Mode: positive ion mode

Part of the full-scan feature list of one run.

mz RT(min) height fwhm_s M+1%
104.070 0.86 1.9e2 3 -
219.027 0.87 1.9e2 5 -
197.008 0.89 1.2e2 2 -
455.115 0.90 9.4e2 2 20
490.179 0.92 4.2e2 3 20
276.120 0.92 3.8e2 3 -
293.065 0.92 3.4e2 3 -
489.191 0.92 1.9e2 4 -
279.046 0.92 9.4e1 5 -
1750.541 0.92 8.6e1 2 -
543.130 0.93 7.7e2 3 23
335.064 0.93 5.4e2 2 13
276.117 0.93 4.9e2 4 -
325.112 0.93 3.6e2 3 -
349.074 0.93 2.2e2 2 -
343.122 0.93 2.1e2 2 -
277.110 0.93 1.9e2 2 -
127.039 0.93 1.9e2 2 -
123.056 0.93 1.8e2 2 -
1407.429 0.93 1.4e2 2 66
161.095 0.93 1.3e2 3 -
145.050 0.93 1.3e2 3 -
163.060 0.93 1.1e2 2 -
835.258 0.93 8.2e1 2 -
381.063 0.94 3.9e3 3 -
348.066 0.94 1.3e3 3 -
365.103 0.94 7.1e2 4 -
723.195 0.94 6.2e2 3 29
1065.311 0.94 2.1e2 3 58
503.209 0.94 1.7e2 2 35
643.173 0.94 1.7e2 3 -
707.219 0.94 1.7e2 3 -
476.162 0.94 1.6e2 3 -
484.117 0.94 1.5e2 3 -
514.125 0.94 1.3e2 3 -
673.174 0.94 1.2e2 3 -
613.157 0.94 1.1e2 4 -
337.088 0.94 7.7e1 3 -
382.076 0.95 1.3e3 5 -
383.077 0.95 9.6e2 5 19
460.202 0.95 2.5e2 4 -
738.153 0.95 8.3e1 4 -
263.015 0.96 4.7e2 3 -
859.124 0.96 1.3e2 4 -
247.045 0.96 1.0e2 14 -
277.034 0.96 2.1e2 7 -
118.086 0.98 3.0e2 4 8
242.989 0.99 5.7e2 4 -
280.949 0.99 1.5e2 3 -
623.063 0.99 1.3e2 3 -
244.993 0.99 7.6e1 3 -
276.122 1.24 9.6e1 4 -
118.086 1.33 2.2e2 3 8
349.070 1.34 2.5e2 3 -
484.118 1.34 2.1e2 2 -
277.036 1.34 1.2e2 4 -
130.086 1.34 7.6e1 2 -
136.063 1.34 7.5e1 3 -
364.066 1.35 1.1e2 3 -
185.008 1.37 1.2e2 6 -
150.059 1.45 1.4e2 7 11
133.033 1.45 8.5e1 7 -
242.992 1.51 2.8e2 4 -
169.014 1.51 2.2e2 4 -
227.017 1.51 1.8e2 4 -
449.974 1.51 9.9e1 4 -
113.024 1.51 8.1e1 5 -
393.983 1.54 3.7e2 5 15
437.974 1.54 2.9e2 5 -
139.003 1.54 2.6e2 5 9
438.980 1.54 2.4e2 4 27
129.018 1.54 2.3e2 6 -
215.017 1.54 1.7e2 3 -
111.009 1.54 8.7e1 6 7
157.013 1.54 7.5e1 5 -
337.088 1.59 2.0e2 6 30
123.043 1.82 5.2e2 4 -
165.053 1.82 4.9e2 9 -
166.060 1.82 8.8e1 9 8
643.169 1.83 5.6e2 3 -
322.083 1.83 5.1e2 3 24
514.126 1.83 1.4e2 3 -
323.085 1.83 8.8e1 3 35
330.060 1.83 1.6e2 4 19
130.050 1.83 8.6e1 4 -
332.136 1.85 2.2e2 4 21
113.035 1.86 8.4e1 3 -
229.155 1.86 8.0e1 8 -
182.079 1.90 6.6e2 5 -
613.160 1.90 4.8e2 3 25
307.078 1.90 4.0e2 3 28
136.075 1.90 2.8e2 5 11
484.115 1.90 1.3e2 4 20
147.045 1.90 9.8e1 5 -
308.083 1.90 9.7e1 4 -
407.998 1.90 8.8e1 4 27
355.075 1.90 7.7e1 4 -
101.023 1.91 1.7e2 6 -
346.056 1.91 1.5e2 4 -
183.085 1.91 1.1e2 5 -
289.972 1.91 8.5e1 5 -
348.069 1.98 3.7e2 4 -
269.108 2.00 4.3e2 4 -
136.061 2.00 3.8e2 3 12
780.317 2.04 8.8e1 4 -
133.106 2.06 9.4e1 4 -
152.058 2.07 1.3e2 5 -
346.115 2.12 1.2e2 5 -
229.154 2.18 1.6e2 6 -
261.146 2.21 9.0e1 3 16
568.135 2.22 1.1e2 4 -
538.127 2.32 1.1e2 4 -
305.121 2.44 8.9e1 4 -
349.995 2.53 1.3e2 2 23
120.073 2.56 8.0e2 2 -
167.090 2.56 2.6e2 3 10
121.084 2.56 2.0e2 3 7
131.049 2.57 8.9e1 3 15
384.116 2.66 1.4e2 3 -
281.152 2.69 1.4e2 3 -
220.117 2.72 5.2e2 3 -
242.102 2.72 1.1e2 2 -
219.136 2.76 2.1e2 4 -
259.046 2.80 1.4e2 3 -
259.045 2.87 1.5e2 3 -
203.140 2.87 1.4e2 3 -
219.050 2.87 1.3e2 4 13
474.171 2.94 6.8e2 3 29
319.136 2.94 1.9e2 4 -
298.098 3.05 2.4e2 3 14
501.123 3.07 3.4e2 3 24
231.171 3.09 9.7e1 4 -
229.157 3.10 9.6e1 9 -
235.147 3.11 1.1e2 4 -
235.144 3.12 1.4e2 3 -
189.072 3.22 2.5e2 4 -
206.102 3.22 1.0e2 3 -
307.172 3.24 1.5e2 4 -
561.242 3.28 3.5e2 3 28
359.232 3.31 9.8e1 4 -
231.171 3.36 2.5e2 4 -
757.219 3.36 1.0e2 2 -
730.159 3.38 1.2e2 2 -
158.963 3.40 9.0e1 109 -
787.230 3.48 8.5e1 2 -
693.075 3.49 7.8e1 2 -
347.131 3.56 3.6e2 3 -
703.204 3.56 8.9e1 2 -
438.189 3.59 2.2e2 3 22
582.153 3.63 3.1e3 3 30
1161.293 3.63 4.5e2 3 54
563.137 3.63 2.3e2 3 26
580.140 3.63 1.9e2 4 -
603.133 3.63 1.7e2 4 -
579.133 3.63 1.2e2 4 -
1215.213 3.63 1.1e2 3 -
607.603 3.63 8.2e1 2 101
613.137 3.64 1.5e2 4 34
693.080 3.64 1.4e2 3 36
438.191 3.65 1.8e2 3 -
177.056 3.67 1.6e2 4 -
727.206 3.68 8.5e1 4 21
243.050 3.73 8.2e1 2 -
408.178 3.79 1.5e2 3 -
595.164 3.81 3.1e2 3 25
603.134 3.82 1.7e2 6 -
608.103 3.82 8.1e1 4 -
580.144 3.83 2.1e2 5 -
579.137 3.83 1.1e2 7 -
727.207 3.86 1.9e2 3 28
408.180 3.86 1.6e2 4 -
582.153 3.88 3.0e3 3 32
1161.294 3.88 3.5e2 3 66
563.139 3.88 2.7e2 3 29
245.186 3.88 1.9e2 3 15
580.138 3.88 1.9e2 4 -
613.140 3.88 1.5e2 5 -
579.131 3.88 1.2e2 3 -
1183.274 3.88 1.0e2 2 -
1741.431 3.88 9.6e1 2 106
1214.216 3.88 9.6e1 4 103
634.059 3.88 8.3e1 6 -
608.110 3.88 8.2e1 5 -
583.362 3.88 7.9e1 2 -
1145.298 3.90 2.5e2 3 56
566.156 3.91 3.2e3 3 30
547.142 3.91 3.2e2 4 33
587.135 3.91 1.4e2 4 41
723.093 3.92 1.3e2 3 -
233.085 3.92 9.0e1 3 -
612.166 3.95 4.2e3 3 34
449.106 3.95 3.8e2 3 25
610.154 3.95 2.6e2 4 -
1221.316 3.95 2.2e2 3 -
633.142 3.95 1.8e2 4 -
643.151 3.95 1.8e2 4 32
1275.241 3.95 1.3e2 3 49
1831.456 3.95 7.5e1 2 -
664.074 3.96 2.1e2 4 -
665.083 3.96 1.7e2 3 -
727.208 3.98 7.6e1 3 -
291.176 4.00 1.0e2 3 -
422.157 4.00 7.7e1 4 -
595.166 4.02 7.3e2 3 26
337.054 4.03 2.2e2 5 -
209.154 4.03 8.5e1 2 -
158.963 4.03 7.9e1 11 -
652.805 4.05 1.9e2 3 55
245.186 4.07 2.6e2 3 18
547.144 4.08 2.4e2 3 36
566.156 4.08 2.6e3 3 29
587.136 4.08 2.0e2 3 36
727.206 4.10 3.2e2 3 33
340.069 4.11 1.3e3 3 -
730.047 4.11 3.4e2 3 66
341.082 4.11 3.0e2 4 -
1068.112 4.11 2.5e2 3 88
677.135 4.11 2.4e2 2 -
1407.185 4.11 1.9e2 3 -
787.221 4.11 1.4e2 3 -
434.017 4.11 1.1e2 4 -
437.990 4.12 1.6e2 4 -
699.118 4.12 1.5e2 3 41
449.097 4.14 2.8e3 3 -
450.109 4.14 9.2e2 3 25
448.101 4.14 1.3e2 3 -
566.156 4.18 4.0e3 4 31
547.143 4.18 4.8e2 4 32
1693.456 4.18 1.8e2 3 86
1182.218 4.18 1.2e2 3 97
618.068 4.18 9.1e1 3 -
1152.280 4.18 8.5e1 4 61
619.073 4.18 7.7e1 4 38
587.138 4.19 2.4e2 4 30
1129.303 4.19 2.3e2 3 49
1151.293 4.19 1.5e2 4 -
181.050 4.22 8.9e1 4 -
757.219 4.24 8.4e1 4 33
611.166 4.26 8.4e1 8 -
237.189 4.28 8.6e1 4 -
596.169 4.30 4.8e3 4 37
648.080 4.30 2.4e2 4 -
649.084 4.30 1.9e2 5 -
596.716 4.30 1.6e2 4 -
1211.307 4.30 1.4e2 3 -
596.914 4.30 1.4e2 3 -
1212.294 4.30 8.3e1 3 63
433.111 4.31 5.8e2 4 24
617.147 4.31 2.3e2 5 35
1242.233 4.31 1.9e2 4 100
480.219 4.35 9.7e2 3 30
757.193 4.40 6.4e3 4 52
565.153 4.41 3.6e2 3 28
179.071 4.41 1.2e2 3 -
395.093 4.41 1.1e2 3 -
787.206 4.43 6.1e3 3 39
482.235 4.43 8.0e2 3 26
626.180 4.44 5.1e3 3 34
463.121 4.44 3.2e2 3 24
1411.383 4.44 1.2e2 3 -
628.987 4.44 1.0e2 3 -
819.198 4.44 9.4e1 2 -
1271.332 4.44 7.8e1 2 -
647.159 4.45 1.9e2 4 35
679.095 4.45 1.4e2 5 29
1302.265 4.45 1.2e2 3 79
678.090 4.46 1.7e2 4 -
480.220 4.47 8.7e2 3 30
737.084 4.48 9.2e1 4 -
496.216 4.51 7.8e1 3 -
482.236 4.52 5.8e2 3 23
771.214 4.52 9.5e1 3 -
683.144 4.54 2.1e3 4 32
653.135 4.54 2.8e2 3 30
683.141 4.55 2.0e3 3 33
715.134 4.55 1.3e2 3 -
579.173 4.55 8.9e1 5 -
279.171 4.57 1.3e2 3 -
433.111 4.58 7.2e2 3 26
496.222 4.59 8.7e1 4 24
158.963 4.60 9.6e1 28 -
787.205 4.61 1.4e2 3 -
347.167 4.63 1.8e2 3 -
581.151 4.64 8.0e1 4 -
503.188 4.67 1.2e3 3 30
311.127 4.67 3.5e2 3 28
341.139 4.67 2.7e2 3 -
669.164 4.67 2.6e2 3 -
323.127 4.67 2.4e2 3 24
543.183 4.67 2.2e2 3 24
538.229 4.67 1.6e2 3 30
520.193 4.67 1.5e2 3 35
358.142 4.67 1.2e2 2 -
340.077 4.67 1.2e2 4 -
137.061 4.67 8.0e1 3 -
339.069 4.68 5.9e2 3 -
593.148 4.68 2.3e2 4 -
757.195 4.68 5.7e2 3 38
787.212 4.70 1.6e2 3 53
331.155 4.71 2.0e2 3 -
545.199 4.71 9.9e1 2 18
147.044 4.72 1.8e2 3 -
463.121 4.73 8.8e2 4 -
449.107 4.76 5.1e2 3 27
655.184 4.77 1.3e2 3 -
339.072 4.78 3.2e2 3 -
321.061 4.80 2.9e2 3 -
823.198 4.85 1.8e2 3 -
855.142 4.85 1.2e2 2 45
854.136 4.85 1.0e2 3 -
802.227 4.86 5.3e3 3 32
741.197 4.88 7.2e3 3 38
772.212 4.89 7.0e3 4 32
331.077 4.89 1.1e3 3 -
493.130 4.89 1.0e3 3 26
332.085 4.89 2.4e2 3 -
177.057 4.89 7.9e1 6 -
771.184 4.90 1.2e4 2 -
1541.411 4.90 1.3e2 3 96
793.193 4.90 1.9e2 6 -
825.134 4.90 1.3e2 4 41
385.127 4.92 1.4e2 3 -
655.183 4.93 7.0e2 3 29
347.075 4.93 2.1e2 5 -
301.072 4.95 8.7e1 4 24
717.197 4.96 8.1e1 4 34
515.157 4.96 4.3e2 4 28
433.076 4.96 8.0e1 3 -
595.167 4.97 1.1e2 15 -
207.065 4.97 9.9e1 4 -
567.168 4.98 8.0e1 3 -
639.188 5.05 2.3e3 3 33
655.185 5.07 1.2e2 3 -
609.181 5.08 1.7e2 3 -
347.077 5.11 1.3e2 2 -
509.123 5.11 1.2e2 3 -
577.152 5.12 1.0e3 3 29
447.183 5.12 2.1e2 3 -
625.176 5.13 8.2e2 3 31
741.202 5.14 1.1e3 3 43
317.030 5.15 2.2e2 4 17
787.210 5.16 8.4e1 4 -
801.224 5.17 2.9e2 3 41
801.218 5.18 2.5e2 5 47
771.211 5.18 1.1e3 4 41
639.190 5.19 1.1e2 3 30
799.174 5.20 1.3e2 4 55
353.083 5.26 7.8e2 3 -
354.092 5.27 1.6e2 5 -
859.190 5.28 1.5e3 3 45
891.186 5.28 8.3e1 3 44
588.074 5.30 8.2e1 5 -
985.260 5.31 2.6e3 3 48
494.125 5.31 2.5e3 3 -
495.141 5.31 7.3e2 4 -
1007.246 5.31 8.1e1 4 56
492.124 5.32 1.7e2 4 -
331.081 5.32 1.5e2 5 -
1038.171 5.32 1.3e2 4 90
354.088 5.32 9.1e1 4 -
955.245 5.33 9.6e1 3 -
829.178 5.34 1.9e2 6 48
463.121 5.34 6.8e2 3 23
214.181 5.34 2.2e2 3 16
845.217 5.34 1.1e2 4 54
393.186 5.36 8.8e1 2 -
835.261 5.40 9.9e1 4 49
659.197 5.48 1.7e2 3 -
831.230 5.51 7.9e2 3 -
833.235 5.51 1.1e2 4 -
744.215 5.52 1.2e2 4 -
331.083 5.52 9.5e1 5 -
493.131 5.54 1.0e3 3 27
745.198 5.54 2.3e2 3 44
689.205 5.55 1.5e3 3 38
719.216 5.55 1.4e3 3 35
515.151 5.55 4.3e2 3 -
759.209 5.55 2.8e2 3 34
754.255 5.55 1.6e2 3 45
671.191 5.55 8.4e1 4 -
711.191 5.55 8.0e1 3 47
715.197 5.57 7.6e1 3 -
801.223 5.58 1.2e2 4 -
557.166 5.58 1.0e2 4 43
659.199 5.65 2.8e2 4 42
719.219 5.66 2.2e2 3 39
599.303 5.66 1.4e2 3 36
659.194 5.67 2.3e2 5 51
801.223 5.68 7.0e2 3 43
771.244 5.68 1.3e2 3 -
803.244 5.68 1.2e2 3 -
567.167 5.71 1.8e2 3 -
689.205 5.73 1.7e3 4 37
711.189 5.73 7.7e1 3 -
771.216 5.75 1.7e2 4 43
213.148 5.78 9.3e1 3 -
411.036 5.80 6.5e2 4 21
331.082 5.81 1.2e2 5 17
579.134 5.83 3.1e2 3 27
557.163 5.84 4.9e2 3 34
